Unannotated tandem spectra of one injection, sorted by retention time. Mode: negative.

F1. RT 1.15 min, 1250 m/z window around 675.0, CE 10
78.96 65
87.01 13
89.03 14
96.97 33
111.01 59
134.05 19
158.93 28
160.85 19
162.84 17
191.02 100
201.04 11
211.01 12
272.96 11
323.04 49
328.06 22
346.06 18
426.03 31
448.02 18
449.01 12
565.06 17
606.09 33
628.07 14

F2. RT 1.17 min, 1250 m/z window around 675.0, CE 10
78.96 94
87.01 16
89.03 27
96.97 48
111.01 65
134.05 26
146.99 18
158.93 41
160.85 26
162.84 25
191.02 100
201.04 25
211.01 19
323.04 54
328.06 38
346.06 25
362.06 21
426.03 42
448.02 27
565.06 28
606.09 58
628.07 23

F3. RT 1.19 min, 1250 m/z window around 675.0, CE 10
78.96 100
89.03 24
96.97 51
111.01 47
134.05 22
146.99 21
158.93 43
160.85 26
162.84 25
191.02 70
201.04 24
211.01 21
323.04 44
328.06 50
346.06 23
362.06 41
384.04 31
426.03 39
448.02 26
565.06 32
606.09 65
628.07 26

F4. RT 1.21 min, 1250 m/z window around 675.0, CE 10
78.96 100
89.03 24
96.97 58
111.01 36
128.04 32
143.05 21
158.93 42
160.85 23
162.84 22
191.03 57
201.04 21
211.01 25
306.08 38
323.04 42
328.07 92
362.06 70
384.04 47
426.03 38
448.02 27
565.06 36
606.09 73
628.07 26

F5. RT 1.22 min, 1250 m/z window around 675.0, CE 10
78.96 50
96.97 35
111.01 17
128.04 35
143.05 26
158.93 24
181.06 14
191.02 29
272.10 15
306.08 59
323.04 25
328.07 100
329.07 14
350.05 20
362.06 37
384.04 20
384.99 13
426.03 23
448.02 16
565.06 21
606.09 46
628.07 17

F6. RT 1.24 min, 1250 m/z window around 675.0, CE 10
78.96 64
96.97 45
111.01 16
128.04 46
135.04 19
143.05 35
158.93 26
191.02 30
272.10 24
306.08 84
323.04 27
328.07 100
347.05 42
350.05 18
362.06 19
369.03 19
385.00 16
426.03 23
448.02 15
565.06 28
606.09 58
628.07 18

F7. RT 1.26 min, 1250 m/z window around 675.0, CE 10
78.96 68
96.97 46
111.01 31
115.03 30
128.04 42
135.04 33
143.05 32
187.05 32
191.03 83
272.10 33
306.09 88
323.04 26
326.05 27
328.07 53
347.05 94
369.03 35
565.06 27
606.09 55
611.16 100
612.16 28
633.14 61
655.13 30

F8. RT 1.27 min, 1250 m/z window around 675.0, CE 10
78.96 23
96.97 17
111.01 41
115.03 12
128.04 15
158.93 13
187.05 14
191.03 100
272.10 10
306.08 24
323.04 14
326.05 9
328.07 13
347.05 22
384.99 8
565.06 16
606.09 29
611.16 38
612.16 10
628.07 9
633.14 26
655.13 12

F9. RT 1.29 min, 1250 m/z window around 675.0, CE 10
78.96 13
87.01 9
96.97 11
111.01 49
128.04 7
158.93 12
191.03 100
192.03 8
212.99 6
272.96 6
306.08 7
323.04 14
385.00 8
427.02 8
449.00 10
565.06 14
587.04 6
606.09 27
607.09 6
611.16 12
628.07 9
633.14 8

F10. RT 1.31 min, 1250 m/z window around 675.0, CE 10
78.96 17
87.01 9
96.97 14
111.01 51
128.04 6
158.93 16
191.03 100
192.03 7
272.96 9
282.05 8
323.04 22
385.00 12
403.01 8
426.03 6
427.02 9
449.00 10
558.92 6
565.06 21
587.05 10
606.09 40
607.09 9
628.07 14

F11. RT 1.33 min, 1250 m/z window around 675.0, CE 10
78.96 36
87.01 10
96.97 33
111.01 54
128.04 26
158.93 35
191.03 100
241.02 12
272.96 20
282.05 18
292.82 10
323.04 47
384.99 26
403.00 16
426.03 9
558.91 10
565.06 46
566.07 9
587.04 20
606.09 92
607.09 21
628.07 32

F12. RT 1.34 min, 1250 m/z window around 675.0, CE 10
78.96 35
96.97 36
111.01 24
128.04 52
158.93 35
160.85 10
186.00 10
191.03 35
241.02 13
272.96 20
279.07 17
282.05 20
292.82 9
323.04 46
384.99 27
403.01 16
558.91 11
565.06 45
587.04 18
606.09 100
607.09 21
628.07 33

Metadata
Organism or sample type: Homo sapiens
Instrument: Waters Xevo-G2-S
Clinical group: healthy donor
Genotype: untransduced (no CAR)
Material: T cells
Medium: TexMACS with IL-7, IL-15 and 3% human serum
Extract: 80% methanol
This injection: treatment: Untreated
Dataset: Metabolomic analysis of CAR T-cells and untransduced T-cells from healthy donor
